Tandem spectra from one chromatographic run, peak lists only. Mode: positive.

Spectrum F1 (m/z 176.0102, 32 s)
mz: 146.0084 125.0128 116.0071 107.0016 105.0100 104.0136 95.9981 95.0086 86.9948 86.0029 77.0006
Intensity: 9 15 32 17 8 33 14 100 18 26 7

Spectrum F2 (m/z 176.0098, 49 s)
mz: 137.0092 125.0102 118.9823 116.9790 116.0065 104.0157 97.9947 95.9995 95.0096 91.8602 88.0011 86.9937 86.0033 76.9967
Intensity: 10 21 9 8 48 65 8 22 100 7 11 7 49 22

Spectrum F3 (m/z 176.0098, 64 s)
mz: 152.9908 146.0066 125.0106 116.0035 104.0145 95.9982 95.0096 94.9536 86.9948 86.0036 76.9986
Intensity: 5 8 11 19 21 18 100 5 10 18 8

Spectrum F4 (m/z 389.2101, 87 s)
mz: 389.2099 372.1992 371.1989 353.1894 319.6709 254.1401 236.1279 224.1304 176.1091 172.9558 162.0910 160.0748 144.0791 132.0829
Intensity: 100 11 32 7 6 44 7 6 7 5 7 19 5 17

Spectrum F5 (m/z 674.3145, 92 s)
mz: 674.3184 642.2914 641.2895 469.2045 440.2219 374.1696 317.1515 268.1278 226.1192 145.0961 131.0817 128.0711 127.0884 86.0607
Intensity: 49 28 100 19 16 18 11 20 38 11 23 25 11 31

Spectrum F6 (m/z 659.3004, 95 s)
mz: 642.2912 641.2863 624.2823 623.2621 613.2975 296.1336 279.1085 268.1307 226.1208 194.0965 153.0659 145.0976 131.0821 86.0610
Intensity: 42 100 8 9 7 7 6 6 19 7 9 7 5 10

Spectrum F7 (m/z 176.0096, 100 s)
mz: 146.0031 116.9946 116.0070 107.0008 104.9342 104.0145 95.9971 95.0084 86.9942 86.0036 85.9842 85.0391 76.9997
Intensity: 9 14 33 19 6 53 9 100 15 30 5 5 22

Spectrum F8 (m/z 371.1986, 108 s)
mz: 371.1956 354.1954 353.1811 337.1991 335.1780 250.9414 209.1042 208.0982 206.0881 172.9533 160.0757 152.9899 144.0804 132.0808
Intensity: 100 92 43 17 24 15 16 16 15 17 37 17 21 36

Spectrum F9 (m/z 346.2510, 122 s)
mz: 346.2479 276.1826 275.1732 244.1814 224.2098 169.1370 162.0908 114.0916 110.0965 106.0371 105.0359 99.1021 98.0954 84.0794
Intensity: 100 11 27 6 5 8 42 22 5 5 50 5 10 6

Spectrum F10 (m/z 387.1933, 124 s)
mz: 387.1944 369.1792 248.9703 225.1304 224.1295 212.1270 207.1129 194.1187 192.1081 188.9652 158.0619 152.9422 146.0955 120.0823
Intensity: 70 7 6 23 100 13 7 9 7 8 10 8 8 7

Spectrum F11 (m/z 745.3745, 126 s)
mz: 356.2050 355.2027 212.1277 144.0809
Intensity: 16 100 11 23

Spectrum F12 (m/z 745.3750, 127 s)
mz: 356.2048 355.2019 212.1278 144.0809
Intensity: 19 100 10 21

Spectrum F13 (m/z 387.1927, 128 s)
mz: 387.1932 369.1772 353.1885 225.1336 224.1280 212.1276 206.1123 174.0910 158.0641 148.0773 146.0923 144.0790
Intensity: 67 7 6 17 100 10 4 5 5 7 6 5

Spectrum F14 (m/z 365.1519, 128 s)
mz: 365.1502 347.1442 333.1259 307.1465 306.1325 305.1306 290.1337 289.1376 287.1121 251.1559 249.0993 196.1010 185.0699 148.0519
Intensity: 100 5 7 5 13 39 5 9 15 6 12 5 9 4

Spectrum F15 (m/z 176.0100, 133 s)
mz: 146.0077 137.0035 126.0106 125.0112 116.9979 116.0053 104.0137 95.9990 95.0095 86.9911 86.0043 76.9983
Intensity: 16 11 5 7 6 64 48 25 100 6 20 16

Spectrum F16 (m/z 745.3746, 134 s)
mz: 356.2090 355.2018 353.1888 212.1256 144.0827
Intensity: 22 100 5 7 19

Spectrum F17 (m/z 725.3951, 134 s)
mz: 372.1989 371.1978 355.1989 354.1954 353.1862 160.0778
Intensity: 14 100 5 15 21 7

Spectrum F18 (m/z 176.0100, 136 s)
mz: 146.0084 125.0111 116.0052 108.9922 104.0135 95.9992 95.0094 86.0038 77.9903
Intensity: 14 12 20 6 21 22 100 31 6

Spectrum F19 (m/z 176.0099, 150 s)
mz: 146.0086 125.0112 116.0068 107.9942 107.0022 104.0138 95.9967 95.0092 86.9948 86.0033 77.9924 76.9992
Intensity: 12 15 32 6 13 31 10 100 8 31 8 8

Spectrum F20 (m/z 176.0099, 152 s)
mz: 146.0062 126.0108 125.0111 120.0023 116.9938 116.0074 107.0014 104.0140 95.9961 95.0085 86.9930 86.0022 79.0180 77.9878
Intensity: 7 5 11 7 8 45 7 56 6 100 17 38 5 7

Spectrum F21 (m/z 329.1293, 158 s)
mz: 329.1291 314.1048 313.0971 302.1107 297.1014 288.0959 270.1156 269.1072 268.1002 256.0935 255.0924 255.0537 254.0840 155.0698
Intensity: 100 24 5 4 3 4 5 11 14 7 5 4 5 5

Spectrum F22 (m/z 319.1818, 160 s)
mz: 319.1818 236.1306 235.1218 222.1107 221.1079 219.0937 207.0892 206.0811 198.9942 197.1063 196.1019 180.9857 162.9752 84.9598
Intensity: 100 4 17 9 68 5 8 12 4 6 7 19 21 23

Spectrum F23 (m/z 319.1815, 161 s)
mz: 319.1803 249.1388 240.9876 235.1238 222.1118 221.1087 220.1015 207.0926 206.0837 198.9960 182.0821 180.9842 162.9740 84.9592
Intensity: 100 6 5 21 18 79 9 6 20 9 7 31 51 30

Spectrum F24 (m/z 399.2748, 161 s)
mz: 199.1490 197.1294 169.1031 161.1318 157.1007 155.0846 145.1006 143.0875 133.1024 128.0589 119.0863 107.0859 105.0687 93.0716
Intensity: 100 25 19 26 42 21 28 44 22 22 18 35 39 36

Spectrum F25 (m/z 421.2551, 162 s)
mz: 421.2558 362.2332 361.2385 343.2270 307.1606 259.1089 221.0329 203.0276 175.0410 149.1320 140.9804 134.9733 133.1029 91.0559
Intensity: 100 4 21 5 7 4 5 7 6 4 6 4 4 4

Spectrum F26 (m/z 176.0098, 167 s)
mz: 146.0086 125.0093 116.0062 107.0018 104.0144 97.0035 96.0334 95.9981 95.0079 87.9926 86.9923 86.0032 78.9747 76.9959
Intensity: 20 21 40 9 53 4 6 10 100 10 18 20 5 14

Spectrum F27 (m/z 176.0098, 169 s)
mz: 146.0042 125.0091 120.0086 116.0060 104.0135 102.9563 95.1212 95.0089 86.9926 86.0022 77.9883 76.9984
Intensity: 8 10 4 35 54 4 5 100 17 15 5 10

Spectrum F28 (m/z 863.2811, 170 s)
mz: 423.1472 276.0962 275.0916 148.0468 147.0437 131.0496
Intensity: 10 4 36 10 100 18

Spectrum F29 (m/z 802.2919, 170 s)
mz: 423.1440 276.0950 275.0919 148.0467 147.0440 131.0494
Intensity: 7 5 34 9 100 10

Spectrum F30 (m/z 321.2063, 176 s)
mz: 235.1167 199.1514 197.0697 196.0995 145.1015 143.0829 131.0865 119.0833 107.0852 105.0693 105.0472 93.0692 91.0545 79.0552
Intensity: 41 50 38 45 42 56 63 57 67 100 41 41 42 51

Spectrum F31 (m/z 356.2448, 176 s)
mz: 225.1641 199.1481 197.1302 183.1167 157.0999 155.0860 145.0999 143.0840 133.0992 131.0835 129.0700 119.0851 105.0674 91.0540
Intensity: 40 41 55 65 78 71 91 61 41 69 80 100 73 57

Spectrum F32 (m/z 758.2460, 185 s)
mz: 419.2487 285.2204 267.2124 187.0403 171.1156 151.1162 147.1201 135.1164 133.1043 131.0854 131.0513 107.0824 105.0705 81.0699
Intensity: 8 8 17 100 11 7 8 6 6 10 7 10 12 10

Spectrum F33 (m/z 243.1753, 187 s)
mz: 228.0784 227.0667 226.1001 215.1131 187.0766 186.0731 169.1043 158.0749 141.0731 129.0705 128.0629 123.0818 105.0678 91.0542
Intensity: 92 34 43 69 100 25 23 22 49 41 33 26 31 39

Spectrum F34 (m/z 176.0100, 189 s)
mz: 146.0053 125.0132 117.0051 116.0066 109.9874 104.0139 96.0009 95.0088 87.9967 86.9935 86.0034 77.0044
Intensity: 19 8 4 38 11 29 9 100 4 8 33 4

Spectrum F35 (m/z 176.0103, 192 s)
mz: 146.0056 139.0290 125.0095 118.9947 116.0049 115.9705 107.0028 104.0134 95.9976 95.0099 86.9948 86.0043 79.0188 77.0018
Intensity: 19 4 5 4 41 7 20 30 8 100 22 40 7 21

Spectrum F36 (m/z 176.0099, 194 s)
mz: 146.0073 125.0105 116.0065 108.0126 104.0149 102.9536 99.0072 97.0028 96.0024 95.0106 86.0045 80.0137 76.9930 73.0337
Intensity: 7 11 26 9 18 8 8 5 10 100 41 7 5 6

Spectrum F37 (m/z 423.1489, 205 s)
mz: 245.0833 227.0715 199.0744 199.0400 189.0179 187.0383 181.0670 175.0409 171.0798 171.0433 159.0491 143.0860 83.0479 79.0206
Intensity: 9 100 11 11 8 39 4 7 5 5 6 9 12 7

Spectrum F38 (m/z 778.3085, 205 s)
mz: 417.1546 400.1534 399.1469 317.1034 299.0913 233.0448 232.0336 232.0182 231.0298 227.0731 175.0396 167.1086 105.0679 83.0479
Intensity: 12 6 33 10 26 10 7 8 100 7 11 9 5 11

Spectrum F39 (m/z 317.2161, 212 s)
mz: 221.1895 203.1794 163.1465 147.1174 133.1024 121.1006 119.0865 109.1019 107.0852 105.0696 95.0845 91.0539 81.0705 79.0212
Intensity: 19 100 31 46 24 23 29 23 25 55 27 20 17 42

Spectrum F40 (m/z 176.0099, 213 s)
mz: 156.9854 146.0083 125.0116 116.0046 104.0120 99.0091 97.9656 96.0084 95.0096 87.9760 86.9922 86.0019 76.9994
Intensity: 5 5 20 36 54 8 6 7 100 7 5 16 6

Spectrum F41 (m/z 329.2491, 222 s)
mz: 229.0872 227.0710 214.0616 213.0623 188.0425 187.0405 176.9881 175.0386 159.0457 147.0430 143.0499 131.0864 131.0503 91.0538
Intensity: 100 14 10 8 12 93 7 34 27 12 8 7 72 9

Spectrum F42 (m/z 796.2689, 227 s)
mz: 410.1318 409.1258 267.0621 249.0518 228.0725 227.0714 83.0502
Intensity: 20 80 9 38 15 100 5

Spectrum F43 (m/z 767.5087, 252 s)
mz: 767.5083 708.4849 707.4790 648.4724 647.4626 617.4573 403.2407 387.2438 345.2030 343.2248 335.2271 317.1729 149.0580 137.0997
Intensity: 100 5 14 4 18 2 4 2 2 3 2 2 2 2

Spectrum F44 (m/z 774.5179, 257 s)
mz: 283.2057 265.1981 200.1511 199.1483 197.1322 187.1484 173.1362 169.1005 159.1187 157.1022 143.0858 133.0986 121.0651 105.0683
Intensity: 100 32 32 80 40 29 26 27 45 73 67 33 26 29

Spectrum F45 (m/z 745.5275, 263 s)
mz: 303.2305 285.2234 269.2263 267.2087 185.1308 159.1159 147.1165 145.1011 133.1021 131.0838 109.1007 105.0696 93.0694 81.0702
Intensity: 52 55 78 53 52 100 60 58 85 57 83 76 57 55

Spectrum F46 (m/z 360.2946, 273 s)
mz: 282.2788 265.2539 195.1732 165.1570 114.0867 100.1115 97.1012 97.0649 93.0762 86.9818 83.0850 81.0188 79.0211 70.0722
Intensity: 84 42 9 7 8 7 7 11 8 7 11 7 100 7

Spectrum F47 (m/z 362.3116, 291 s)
mz: 285.2937 284.2942 283.9458 235.8632 227.0728 103.0732 79.0216
Intensity: 11 100 5 5 7 4 42

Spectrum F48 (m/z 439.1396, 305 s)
mz: 439.1355 339.0788 300.8749 258.0099 257.0069 256.9653 255.0323 254.9621 254.0198 238.9967 220.1678 193.0858 159.1168 136.1218
Intensity: 100 7 5 4 5 4 7 4 10 14 4 9 5 4

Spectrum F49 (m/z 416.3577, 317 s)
mz: 339.3402 338.3467 233.0436 231.0335 228.9861 226.2105 188.0149 149.1331 145.0676 135.9636 121.0961 114.0917 96.0720 93.0631
Intensity: 11 100 11 16 10 9 10 16 9 11 8 9 14 19

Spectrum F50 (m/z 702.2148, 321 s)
mz: 445.1223 429.0856 373.0870 371.1018 359.0274 355.0682 300.0578 299.0612 285.0104 225.0433 223.0619 167.0597 149.0464 91.0580
Intensity: 15 23 15 50 36 91 27 100 45 91 32 21 15 49

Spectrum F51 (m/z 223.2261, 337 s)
mz: 206.1945 182.9470 165.0610 150.1367 149.1316 136.0885 134.1022 107.0869 104.0568 96.9339 96.0899 94.0725 92.0560 77.0330
Intensity: 44 15 10 100 38 15 12 23 12 12 15 27 17 9

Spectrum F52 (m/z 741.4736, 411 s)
mz: 664.4523 663.4498 608.3984 607.3872 552.3205 551.3300 496.2597 495.2655 440.2024 439.2052 384.1404 383.1371 327.0719 251.0449
Intensity: 33 88 20 60 13 64 20 100 22 58 12 28 18 9

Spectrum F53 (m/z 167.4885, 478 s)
mz: 153.9959 138.0208 118.0152 110.0062 109.0106 108.0178 106.1371 103.8604 102.9726 101.9994 100.0019 90.0077 87.0197 84.9590
Intensity: 9 9 12 11 23 38 18 9 9 100 39 11 14 10

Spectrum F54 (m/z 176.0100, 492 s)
mz: 146.0089 120.0048 116.0062 106.9996 105.0035 104.0145 99.0050 97.9989 95.9981 95.0095 86.9949 86.0025
Intensity: 7 4 43 4 4 44 7 5 9 100 10 17

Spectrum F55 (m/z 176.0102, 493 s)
mz: 146.0083 125.0118 116.0065 104.0147 95.9995 95.0085 87.0796 86.9939 86.0043 77.9888 72.9933
Intensity: 7 15 45 63 14 100 5 19 55 7 5

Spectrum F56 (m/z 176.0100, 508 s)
mz: 120.0193 117.9944 116.0043 108.0070 107.0050 106.9918 105.0128 104.0136 96.0081 95.0087 86.9940 86.0037 77.9890 76.9969
Intensity: 5 6 27 5 7 5 6 13 12 100 20 27 5 17

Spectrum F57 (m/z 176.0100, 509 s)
mz: 147.0133 146.0114 136.9990 125.0106 116.0478 116.0068 108.0109 104.0152 95.0091 89.9944 86.9946 86.0049 78.9925 77.9887
Intensity: 7 23 5 18 5 86 5 59 100 6 14 52 6 6

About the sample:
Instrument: Maxis II HD Bruker q-TOF
Study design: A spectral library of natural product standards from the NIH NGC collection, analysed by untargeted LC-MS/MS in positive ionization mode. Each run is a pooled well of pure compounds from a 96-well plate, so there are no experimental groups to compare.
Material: methyl 18-hydroxy-1,3,11,12,14,15,16,17,18,19,20,21-dodecahydroyohimban-19-carboxylate
Run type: standard
Study: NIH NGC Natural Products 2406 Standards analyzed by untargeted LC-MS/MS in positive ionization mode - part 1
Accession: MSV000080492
